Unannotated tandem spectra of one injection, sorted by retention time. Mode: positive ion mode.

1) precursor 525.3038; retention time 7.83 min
strong (>30%): 525.3046
medium (5-30%): 184.0709 227.0847 245.1398 267.1173 299.2189 321.2069
weak (<5%): 111.0413 268.1243 281.1672

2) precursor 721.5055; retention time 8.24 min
strong (>30%): 184.0728 721.5079
medium (5-30%): 306.2794
weak (<5%): 359.2552 367.2453 374.2996 377.2649 378.2754 540.4744 561.4877

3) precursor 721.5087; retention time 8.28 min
strong (>30%): 184.0731 721.5079
medium (5-30%): 185.0761 306.2776
weak (<5%): 274.0902 292.2603 359.2598 540.4675 541.4783 621.4754

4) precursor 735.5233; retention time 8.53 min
strong (>30%): 306.2783 735.5232
medium (5-30%): 337.2750 599.5038
weak (<5%): 184.0724 307.2816

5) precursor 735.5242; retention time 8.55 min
strong (>30%): 306.2789 735.5228
medium (5-30%): 184.0717 307.2809 337.2721 599.5044

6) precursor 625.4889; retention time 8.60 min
strong (>30%): 622.0287
medium (5-30%): 540.0028 558.0195 623.0310
weak (<5%): 477.9873

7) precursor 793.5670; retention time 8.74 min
strong (>30%): 793.5652
weak (<5%): 184.0723 195.0004 378.2031 457.2322 473.1567 649.5201 650.5264 664.6206 665.6316

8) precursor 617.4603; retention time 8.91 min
strong (>30%): 617.4606
medium (5-30%): 540.0059
weak (<5%): 184.0715 351.9604 393.9688 415.9692 455.9876 475.9948 477.9911 558.0175

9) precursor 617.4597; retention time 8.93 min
strong (>30%): 617.4604
medium (5-30%): 540.0074
weak (<5%): 184.0709 393.9705 413.9755 415.9763 455.9886 475.9927 477.9883 558.0167

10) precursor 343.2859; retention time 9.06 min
strong (>30%): 124.9995 184.0721 264.2673
medium (5-30%): 82.0641 185.0789 250.2466 265.2706
weak (<5%): 98.9825 256.2635

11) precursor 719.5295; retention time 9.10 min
strong (>30%): 719.5291
medium (5-30%): 184.0719 306.2781 577.5212 578.5221
weak (<5%): 185.0752 575.5012 599.5049 621.4876 622.4859

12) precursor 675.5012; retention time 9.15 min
strong (>30%): 184.0721 675.5026
weak (<5%): 185.0760

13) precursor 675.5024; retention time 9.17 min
strong (>30%): 184.0720 675.5023
weak (<5%): 185.0741

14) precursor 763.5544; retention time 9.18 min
strong (>30%): 457.2318 625.5192 626.5234 763.5552
medium (5-30%): 184.0715 337.2724 339.2896 458.2361
weak (<5%): 203.1789 330.2782

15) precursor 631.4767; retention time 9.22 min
strong (>30%): 631.4754
weak (<5%): 355.2866 383.3127 439.3768 627.9186 628.4222

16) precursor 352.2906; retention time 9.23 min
strong (>30%): 184.0718 264.2670
medium (5-30%): 86.0957 124.9987 185.0743 265.2697
weak (<5%): 82.0645

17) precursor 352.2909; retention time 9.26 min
strong (>30%): 184.0725 264.2677
medium (5-30%): 86.0961 124.9988 185.0742 265.2709

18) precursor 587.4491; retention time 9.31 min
strong (>30%): 587.4502
weak (<5%): 184.0700 558.0158 583.8961 584.3904 584.8952

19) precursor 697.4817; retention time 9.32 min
strong (>30%): 184.0719
medium (5-30%): 599.5040 600.5036
weak (<5%): 337.2725

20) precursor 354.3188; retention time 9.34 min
strong (>30%): 184.0720 264.2680
medium (5-30%): 86.0961 124.9984 185.0759 265.2709

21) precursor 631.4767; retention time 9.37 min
strong (>30%): 631.4746
medium (5-30%): 155.1410 355.2811 383.3147 411.3511 439.3755 461.3522
weak (<5%): 405.3021 440.3907 467.4073

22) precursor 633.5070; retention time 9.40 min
strong (>30%): 631.4755 633.5078
medium (5-30%): 355.2784 383.3185 405.3003 411.3470 439.3770 461.3616 489.3904
weak (<5%): 440.3768

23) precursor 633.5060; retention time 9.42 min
strong (>30%): 633.5069
medium (5-30%): 355.2842 383.3117 439.3780 631.4719
weak (<5%): 377.2653 378.2797 411.3476 461.3676 467.4123

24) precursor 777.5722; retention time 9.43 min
strong (>30%): 184.0718 777.5715

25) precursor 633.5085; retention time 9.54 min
strong (>30%): 633.5069
medium (5-30%): 355.2870 383.3162 411.3473 433.3324 439.3742 440.3807 461.3659 467.4123
weak (<5%): 405.3019

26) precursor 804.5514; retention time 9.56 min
strong (>30%): 146.9803 184.0721 621.4874 745.4783 804.5530
medium (5-30%): 185.0754 599.5036 600.5081 622.4902 746.4819

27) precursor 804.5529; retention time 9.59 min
strong (>30%): 146.9810 184.0721 621.4860 745.4794 746.4824 804.5533
medium (5-30%): 599.5038 600.5138 622.4888 747.4825

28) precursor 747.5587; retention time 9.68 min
strong (>30%): 602.5220 603.5269 747.5602
medium (5-30%): 184.0717 601.5197 604.5334
weak (<5%): 264.2387

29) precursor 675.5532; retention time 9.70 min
strong (>30%): 184.0722 339.2901 675.5528
medium (5-30%): 239.2375 336.2338 340.2902 397.3293 533.4948 537.4877 538.4984

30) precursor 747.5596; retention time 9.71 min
strong (>30%): 602.5224 603.5280 747.5601
medium (5-30%): 184.0722 361.2737 601.5212 604.5313
weak (<5%): 265.2503

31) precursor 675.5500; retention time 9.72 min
strong (>30%): 184.0715 339.2877 675.5535
medium (5-30%): 185.0753 338.3440 340.2933 397.3307 533.4958 537.4860 538.5020

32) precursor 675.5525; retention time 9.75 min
strong (>30%): 184.0726 339.2881 675.5532
medium (5-30%): 185.0764 336.2252 338.3410 340.2927 369.2991 537.4875 538.4926

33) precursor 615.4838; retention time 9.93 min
strong (>30%): 615.4802

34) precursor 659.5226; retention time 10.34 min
strong (>30%): 659.5233
medium (5-30%): 355.2831 437.3608 521.4564 522.4591
weak (<5%): 183.1738 377.2641 381.2957 459.3439 543.4363

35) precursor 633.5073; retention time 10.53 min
strong (>30%): 633.5078
medium (5-30%): 355.2844 377.2671 383.3153 523.4711 524.4752 545.4529
weak (<5%): 356.2865 384.3147 405.2985

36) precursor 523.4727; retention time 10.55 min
strong (>30%): 523.4711
medium (5-30%): 109.1002 184.0738 211.2064 298.3463 381.3327

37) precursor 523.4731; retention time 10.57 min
strong (>30%): 523.4712
medium (5-30%): 95.0887 109.1023 123.1153 239.2356 282.2786 381.3340

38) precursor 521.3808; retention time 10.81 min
strong (>30%): 411.3499 521.3835
medium (5-30%): 347.1768

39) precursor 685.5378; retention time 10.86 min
strong (>30%): 685.5394
medium (5-30%): 121.1002 339.2901 409.3284 575.5037 597.4850
weak (<5%): 265.2546 381.2988 383.3117 547.4709

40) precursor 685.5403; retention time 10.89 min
strong (>30%): 685.5383
medium (5-30%): 339.2888 407.3111 597.4831
weak (<5%): 350.2479 383.3123 409.3385 429.2978 575.4999 576.5125

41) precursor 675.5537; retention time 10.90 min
strong (>30%): 184.0728 575.4989 675.5522
medium (5-30%): 239.2392 355.2816 369.2991 383.3148 411.3423 565.5230 576.5054

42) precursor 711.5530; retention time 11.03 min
strong (>30%): 306.2775 711.5533
medium (5-30%): 184.0732 407.3052 408.3170 409.3285 601.5143
weak (<5%): 411.3356 429.3186 430.3041

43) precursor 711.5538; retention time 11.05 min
strong (>30%): 711.5562
medium (5-30%): 184.0702 306.2784 407.3163 409.3280 431.3109 601.5222 602.5211
weak (<5%): 429.2980 624.4979

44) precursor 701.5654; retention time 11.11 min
strong (>30%): 184.0727 701.5682
medium (5-30%): 337.2716 355.2861 409.3244 573.4785 575.5006 576.5070 600.5116 601.5222

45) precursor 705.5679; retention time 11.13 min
strong (>30%): 184.0718
medium (5-30%): 185.0743 702.5766 705.5661
weak (<5%): 407.3166 409.3317

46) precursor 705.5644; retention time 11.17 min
strong (>30%): 184.0719 705.5636
medium (5-30%): 185.0764 355.2840 449.3254 551.5005 552.5029 573.4862 577.5247 702.5724

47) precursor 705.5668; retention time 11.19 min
strong (>30%): 184.0716 705.5649
medium (5-30%): 155.0661 185.0756 449.3229 551.5039 552.5060 573.4844 574.4886 702.5681

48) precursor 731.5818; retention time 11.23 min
strong (>30%): 731.5818
medium (5-30%): 184.0721 355.2845 381.2932 449.3243 475.3330 577.5225 589.5210 599.4991 603.5359

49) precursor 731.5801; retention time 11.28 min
strong (>30%): 731.5811
medium (5-30%): 184.0710 449.3264 475.3401 577.5174 589.5212 599.5053 600.5056
weak (<5%): 155.0667 578.5265

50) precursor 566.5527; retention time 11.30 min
strong (>30%): 282.2798 300.2888 310.3111
medium (5-30%): 252.2658 270.2792 283.2805 299.3029 301.2910 564.6371 566.5524

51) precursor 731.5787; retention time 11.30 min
strong (>30%): 731.5803
medium (5-30%): 155.0647 184.0720 355.2841 449.3232 577.5188 589.5203 599.5023 600.5062
weak (<5%): 475.3434

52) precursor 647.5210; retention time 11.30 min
strong (>30%): 647.5233
medium (5-30%): 369.2981 383.3152 419.3111 425.3615 453.3856 537.4916 645.5128

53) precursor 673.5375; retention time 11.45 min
strong (>30%): 673.5378
medium (5-30%): 369.3000 391.2790 409.3325 563.5028 575.5043 576.5059 585.4856
weak (<5%): 397.3321 564.5036

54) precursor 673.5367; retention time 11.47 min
strong (>30%): 673.5409
medium (5-30%): 184.0719 369.2985 391.2870 409.3334 563.4959 575.5063 576.5076 585.4827
weak (<5%): 431.3166

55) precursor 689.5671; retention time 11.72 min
strong (>30%): 689.5712
medium (5-30%): 411.3443 439.3816 495.4499 686.4437
weak (<5%): 339.2918 433.3293 573.4896 687.5557

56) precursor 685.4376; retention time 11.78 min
strong (>30%): 685.4359
weak (<5%): 411.3486 439.3742 495.4415 496.2673 609.3994

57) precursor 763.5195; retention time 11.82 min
strong (>30%): 101.0703 761.6273
medium (5-30%): 102.0717 457.2310 760.6135
weak (<5%): 459.2504 627.5411

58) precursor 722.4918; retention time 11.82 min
strong (>30%): 495.2652 551.3266 607.3918 663.4534 685.4348
medium (5-30%): 496.2701 552.3289 608.3917 664.4593 686.4391

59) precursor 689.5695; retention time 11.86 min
strong (>30%): 689.5690
medium (5-30%): 411.3475 412.3507 433.3252 439.3767 461.3612 686.4388 687.4450
weak (<5%): 155.1395 523.4711

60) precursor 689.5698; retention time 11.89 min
strong (>30%): 689.5706
medium (5-30%): 411.3425 433.3281 439.3774 461.3603 495.4377 686.4404
weak (<5%): 412.3483 517.4273 687.4390

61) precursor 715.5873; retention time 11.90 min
strong (>30%): 715.5854
medium (5-30%): 184.0703 306.2785 411.3430 439.3804

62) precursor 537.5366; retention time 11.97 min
strong (>30%): 282.2790
medium (5-30%): 281.2931 283.2822 299.3046
weak (<5%): 300.3071

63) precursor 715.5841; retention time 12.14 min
strong (>30%): 715.5876
medium (5-30%): 306.2772 411.3497 433.3342 437.3633 438.3651
weak (<5%): 459.3450 577.5234 578.5184 599.4990

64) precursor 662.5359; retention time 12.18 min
strong (>30%): 662.5396
medium (5-30%): 383.3100 411.3492 439.3807 467.4172 495.2617 517.4246 551.3323

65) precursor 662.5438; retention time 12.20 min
strong (>30%): 383.3162 662.5398
medium (5-30%): 405.2987 495.2662 551.3293

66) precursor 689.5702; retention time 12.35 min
strong (>30%): 687.5575 689.5704
medium (5-30%): 383.3134 405.2988 411.3478 579.5502 601.5209
weak (<5%): 384.3187 549.4875 550.4943

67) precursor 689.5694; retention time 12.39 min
strong (>30%): 687.5555 689.5696
medium (5-30%): 383.3181 405.3029 411.3463 433.3300 579.5354 601.5262
weak (<5%): 384.3273 580.5369

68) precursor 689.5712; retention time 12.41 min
strong (>30%): 689.5719
medium (5-30%): 383.3219 405.2963 411.3465 579.5309 601.5140 687.5542
weak (<5%): 433.3264

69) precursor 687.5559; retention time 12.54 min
strong (>30%): 687.5545
medium (5-30%): 383.3129 405.2994 409.3345 577.5146 578.5204
weak (<5%): 599.5129 685.4427

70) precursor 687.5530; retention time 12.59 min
strong (>30%): 687.5542
medium (5-30%): 383.3150 405.2986 409.3321 410.3282 577.5209 578.5239 599.5019
weak (<5%): 135.1160 431.3116

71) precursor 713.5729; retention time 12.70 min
strong (>30%): 713.5700
medium (5-30%): 306.2802 409.3319 411.3420 431.3240 605.5478
weak (<5%): 603.5390 604.5413 625.5245

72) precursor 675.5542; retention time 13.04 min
strong (>30%): 675.5535
medium (5-30%): 184.0699 398.3349 419.3126 565.5189 673.5351

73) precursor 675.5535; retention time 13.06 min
strong (>30%): 675.5528
medium (5-30%): 397.3290 588.5045 673.5278
weak (<5%): 184.0751 383.3170 391.2824 398.3399 419.3209 481.4318

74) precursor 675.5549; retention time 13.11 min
strong (>30%): 675.5547
medium (5-30%): 109.1012 184.0707 397.3314 411.3463 419.3137 565.5095 575.5074 576.5112
weak (<5%): 155.0101

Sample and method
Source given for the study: food metagenome
Instrument: maXis
Material: ricotta cow
Method: C18 reverse phase UHPLC, maXis Impact HD, ESI positive, LC-MS/MS
Extract: ethanol-water (19:1)
Dataset: GFOP - Food - Italy - Italy plate1
